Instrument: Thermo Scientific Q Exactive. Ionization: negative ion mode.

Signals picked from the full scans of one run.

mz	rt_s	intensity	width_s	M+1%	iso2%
96.960	504	6.2e6	7	-	-
132.868	504	7.6e5	46	-	-
147.947	507	7.3e5	60	3	-
346.056	515	7.1e5	8	10	-
382.550	515	1.2e6	6	25	-
606.074	517	3.9e5	7	19	6
174.016	518	3.6e5	8	-	-
333.059	522	5.2e5	6	10	-
662.102	524	8.4e5	9	20	4
125.900	532	1.4e6	9	-	-
99.926	532	5.7e5	27	-	-
160.935	532	3.9e5	16	-	-
143.915	534	4.4e5	50	-	-
173.009	535	4.6e5	6	7	8
275.125	545	3.8e5	7	12	-
147.030	550	8.2e5	23	5	-
426.022	551	1.5e6	10	9	2
116.929	553	2.8e6	14	-	-
194.906	553	1.4e6	14	-	-
134.895	553	5.3e5	14	-	-
158.939	554	1.1e6	13	2	58
252.486	557	5.0e5	6	3	-
191.020	561	8.5e6	7	9	9
111.009	561	6.9e5	7	13	5
194.030	561	3.9e5	5	-	-
294.993	562	3.5e5	3	-	-
96.960	562	2.2e6	3	-	-
96.939	563	9.5e5	6	-	-
97.000	564	6.5e5	5	-	-
88.988	564	1.2e6	19	3	-
187.996	564	8.2e5	11	-	-
184.985	564	6.9e5	11	-	-
78.936	564	3.8e5	4	-	-
178.884	565	5.1e5	16	-	-
174.947	566	9.6e5	59	-	-
196.895	567	4.1e6	18	-	-
98.974	567	7.3e5	5	-	-
197.895	567	4.9e5	16	14	-
216.928	567	1.0e6	24	-	-
78.936	567	5.0e5	2	-	-
314.905	567	4.6e5	24	-	-
402.995	567	4.6e5	9	-	-
158.925	568	7.2e5	14	-	-
125.900	568	5.6e5	101	-	-
96.970	569	8.5e7	21	0	1
78.959	569	3.1e7	20	0	1
194.946	569	1.2e7	15	0	2
176.936	569	6.0e6	15	-	-
292.923	569	2.8e6	15	-	-
178.973	569	1.3e6	34	-	-
390.900	569	5.6e5	12	-	-
97.000	571	1.3e6	7	-	-
96.961	571	4.6e6	9	-	-
96.939	571	1.3e6	5	-	-
78.981	572	4.8e5	6	-	-
98.974	572	6.9e5	14	-	-
78.981	577	3.7e5	4	-	-
96.939	577	8.3e5	2	-	-
96.939	578	8.4e5	4	-	-
371.538	579	1.7e6	7	4	-
97.000	579	8.0e5	5	-	-
96.939	579	8.0e5	5	-	-
579.027	580	2.6e6	5	15	5
585.047	580	6.2e5	5	10	5
289.010	580	4.1e5	5	23	-
96.939	584	6.4e5	9	-	-
254.913	585	3.7e5	38	-	-
505.988	587	5.0e6	10	10	2
426.022	588	8.1e5	9	9	2
97.000	588	4.9e5	5	-	-
273.002	590	3.9e5	7	5	-
97.000	591	3.9e5	15	-	-
96.939	592	4.3e5	3	-	-
96.939	596	3.6e5	4	-	-
96.960	600	5.0e5	2	-	-
194.906	601	5.3e5	35	-	-
96.960	603	5.3e5	5	-	-
159.965	604	3.6e5	35	-	-
280.036	605	5.7e5	21	5	-
242.080	608	4.6e6	26	8	-
168.043	608	3.0e6	27	5	-
482.961	613	3.5e5	10	11	-
131.083	620	8.2e5	38	6	-
173.104	620	4.9e5	31	-	-
611.145	635	1.2e6	11	20	7
305.069	635	6.3e5	11	20	-
742.068	635	3.7e5	8	20	7
145.098	678	2.6e6	34	7	-
217.003	764	1.4e6	197	-	-
201.025	765	5.1e5	144	13	14
147.030	773	6.4e5	23	5	-
75.008	777	2.2e6	2	-	-
119.035	777	2.1e6	2	4	-
103.040	777	4.9e5	2	-	-
88.988	778	4.8e5	16	2	-
96.960	779	7.3e5	9	-	-
194.906	780	1.4e6	14	-	-
116.929	780	9.3e5	15	-	-
191.020	782	2.4e6	22	8	5
119.035	925	1.2e7	2	5	1
83.025	925	5.4e6	563	4	-
75.008	925	5.1e6	2	2	-
89.024	925	4.4e6	2	3	-
129.056	925	9.1e5	19	6	-
98.025	925	9.1e5	2	-	-
103.040	925	7.7e5	4	-	-
87.009	925	6.3e5	4	-	-
116.035	925	6.1e5	2	-	-
117.019	925	5.8e5	10	4	-
128.035	925	4.1e5	3	-	-
117.056	925	3.7e5	3	-	-
130.051	925	3.6e5	2	-	-
119.035	929	2.0e6	2	5	-
235.953	932	3.8e5	10	-	-
147.030	933	7.2e5	20	6	-
116.929	934	1.4e6	5	-	-
133.014	934	3.9e5	18	5	-
191.020	934	6.6e6	16	7	5
195.906	934	6.7e5	5	-	-
88.988	934	5.3e5	131	-	-
111.009	934	5.2e5	18	7	4
196.895	935	1.3e6	4	-	-
96.970	935	1.5e7	14	0	1
78.959	935	4.8e6	13	-	-
194.946	935	1.0e6	10	-	-
130.061	935	5.6e5	5	-	-
176.936	935	4.6e5	10	-	-
130.087	936	1.3e6	16	-	-
116.072	936	6.2e5	17	-	-
254.913	936	4.9e5	9	-	-
89.024	936	3.8e6	4	3	-
75.008	936	3.5e6	4	2	-
103.040	936	1.0e6	4	-	-
111.020	936	8.8e5	4	-	-
98.025	936	6.1e5	4	-	-
124.052	936	4.6e5	4	-	-
117.056	936	4.3e5	4	-	-
119.035	938	6.0e6	4	5	31
120.035	938	5.8e5	2	-	-
134.047	938	3.2e6	11	5	-
174.947	944	1.6e6	135	-	-
121.031	946	9.8e5	4	-	-
119.035	947	1.0e6	4	-	-
294.993	954	4.8e5	74	-	-
130.087	955	1.2e6	2	6	-
119.035	955	1.1e6	2	-	-
116.072	955	5.7e5	2	-	-
119.035	963	1.9e6	2	-	-
130.087	974	1.2e6	3	7	-
119.035	975	1.1e6	3	-	-
120.035	975	4.5e5	3	-	-
134.047	982	2.3e6	4	5	-
119.035	983	1.2e6	2	4	-
119.035	989	1.2e6	4	4	-
119.035	1000	1.8e6	2	5	63
120.035	1000	5.2e5	2	-	-
134.047	1005	2.3e6	7	6	-
119.035	1012	1.8e6	4	5	-
111.020	1012	3.6e5	4	-	-
120.035	1014	3.6e5	2	-	-
119.035	1022	2.6e6	2	5	-
75.008	1022	1.7e6	2	2	-
103.040	1022	5.1e5	2	-	-
111.020	1022	4.8e5	2	-	-
194.906	1028	5.4e6	123	-	-
272.883	1028	4.9e5	58	-	-
195.906	1029	8.7e5	122	-	-
119.035	1032	2.3e6	2	4	-
75.008	1032	1.5e6	2	-	-
111.020	1032	4.4e5	4	-	-
120.035	1032	3.8e5	2	-	-
313.931	1054	3.6e5	69	-	-
126.905	1057	1.9e6	149	-	-
235.953	1058	2.3e6	88	-	-
119.035	1059	1.2e6	4	4	-
116.929	1061	5.2e5	15	-	-
76.970	1068	3.6e5	16	-	-
154.947	1068	9.7e5	114	-	-
119.035	1072	1.0e6	2	4	-
232.979	1073	3.8e5	105	-	-
155.002	1074	9.8e6	208	2	4
172.958	1075	2.5e6	99	-	-
156.001	1075	5.3e5	207	-	-
76.970	1075	3.9e5	6	-	-
95.980	1078	4.1e5	115	-	-
94.981	1080	7.5e6	151	-	-
76.970	1083	4.2e5	18	-	-
179.038	1086	3.9e5	208	-	-
